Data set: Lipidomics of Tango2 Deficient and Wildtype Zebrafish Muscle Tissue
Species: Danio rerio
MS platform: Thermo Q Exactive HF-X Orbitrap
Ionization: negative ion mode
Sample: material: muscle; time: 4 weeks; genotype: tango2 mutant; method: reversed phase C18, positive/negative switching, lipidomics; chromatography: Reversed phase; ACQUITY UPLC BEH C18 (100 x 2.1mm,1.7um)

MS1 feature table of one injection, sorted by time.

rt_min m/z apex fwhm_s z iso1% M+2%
10.62 913.5846 2.8e6 5 - - -
10.62 977.4765 1.6e6 6 - - -
10.62 860.5936 1.5e6 5 - - -
10.62 1619.1320 1.2e6 8 - - -
10.62 799.5987 1.1e6 5 - - -
10.62 739.5784 1.0e6 5 - - -
10.64 842.5554 2.5e6 5 1 42 -
10.64 826.6019 2.1e6 4 - - -
10.64 1659.1976 2.0e6 5 - - -
10.64 1589.1363 1.5e6 5 - - -
10.66 1520.1075 2.2e6 15 1 108 -
10.66 283.2642 2.0e6 10 - - -
10.66 719.4883 1.7e6 9 - - -
10.66 768.5321 1.1e6 8 - - -
10.66 1626.1550 1.0e6 6 - - -
10.66 1462.0900 7.0e5 11 - - -
10.69 255.2334 3.2e6 10 - - -
10.69 673.4828 2.4e6 8 - - -
10.69 1600.1399 2.4e6 9 1 105 93
10.69 804.1565 2.1e6 10 - - -
10.69 699.4975 2.1e6 28 - - -
10.69 1478.1194 1.4e6 10 - - -
10.69 462.2998 1.3e6 11 - - -
10.69 488.3149 1.2e6 6 - - -
10.71 1504.1340 3.2e6 6 1 88 -
10.71 1488.1034 1.3e6 10 - - -
10.71 805.9931 1.1e6 8 - - -
10.71 1580.1451 1.1e6 6 1 141 -
10.71 727.5304 9.7e5 11 - - -
10.73 1640.1863 2.5e6 6 1 70 -
10.73 725.5348 2.1e6 14 - - -
10.73 795.5538 2.0e6 14 - - -
10.73 1597.1299 1.7e6 11 - - -
10.73 1632.1475 1.6e6 6 1 89 -
10.73 991.5151 1.5e6 9 - - -
10.73 1484.1087 1.4e6 6 - - -
10.75 821.5674 3.1e6 11 1 52 -
10.75 872.5652 3.1e6 9 - - -
10.75 1522.1229 2.4e6 14 1 90 -
10.75 1496.1065 1.9e6 8 1 103 -
10.75 1531.1488 1.0e6 14 - - -
10.75 728.5611 9.8e5 9 - - -
10.77 765.5288 1.8e6 11 - - -
10.77 788.5857 1.5e6 5 - - -
10.77 788.5379 1.4e6 8 - - -
10.77 690.5459 1.3e6 11 - - -
10.77 635.6004 1.3e6 5 - - -
10.79 1544.1319 3.2e6 5 1 99 70
10.79 862.6026 3.0e6 6 - - -
10.79 591.5737 1.7e6 10 - - -
10.79 827.6341 1.5e6 8 - - -
10.79 1133.7728 1.4e6 5 - - -
10.79 815.6025 1.4e6 5 - - -
10.79 829.5819 1.3e6 6 - - -
10.79 709.5552 1.1e6 10 - - -
10.79 753.5442 9.9e5 18 - - -
10.79 773.5356 9.8e5 10 - - -
10.79 886.5565 9.3e5 11 - - -
10.79 700.5319 8.5e5 6 - - -
10.79 722.5167 6.9e5 16 - - -
10.79 431.1204 6.9e5 10 - - -
10.79 630.0438 5.3e5 11 - - -
10.81 1560.1387 2.1e6 6 - - -
10.81 349.2750 1.7e6 5 - - -
10.81 826.6011 1.6e6 6 - - -
10.81 651.0571 6.0e5 8 - - -
10.83 913.5843 3.2e6 6 1 55 -
10.83 889.5839 2.8e6 17 - - -
10.83 847.5842 2.1e6 8 1 47 -
10.83 1622.1402 1.8e6 9 1 109 66
10.83 1642.2020 1.7e6 11 1 107 -
10.83 898.5807 1.5e6 9 - - -
10.83 886.6204 1.4e6 5 - - -
10.83 808.5161 9.0e5 35 - - -
10.83 1608.1535 7.5e5 5 - - -
10.85 1123.7518 1.6e6 10 1 70 -
10.85 279.2331 1.2e6 8 - - -
10.85 1107.7571 1.1e6 5 - - -
10.85 1620.1250 9.4e5 6 - - -
10.88 480.3104 1.3e6 9 - - -
10.88 672.4993 9.2e5 10 - - -
10.88 329.2488 7.7e5 6 - - -
10.88 843.0639 6.6e5 11 - - -
10.90 906.6259 3.1e6 10 1 69 -
10.90 1604.1844 2.3e6 9 1 90 -
10.90 303.2330 2.1e6 6 - - -
10.90 691.6624 1.2e6 8 - - -
10.90 953.4755 1.1e6 5 - - -
10.90 1501.1113 1.0e6 13 - - -
10.90 809.5227 5.2e5 18 - - -
10.90 683.0478 4.7e5 9 - - -
10.92 1464.1051 3.1e6 5 1 105 45
10.92 1460.0751 3.0e6 8 1 114 54
10.92 1586.1544 2.2e6 14 1 99 -
10.92 1476.1059 2.0e6 10 1 116 -
10.92 1562.1519 2.0e6 14 1 96 -
10.92 1434.0605 1.6e6 5 - - -
10.92 784.5147 1.5e6 10 1 62 -
10.92 846.6064 1.2e6 4 - - -
10.92 1638.2044 1.1e6 5 - - -
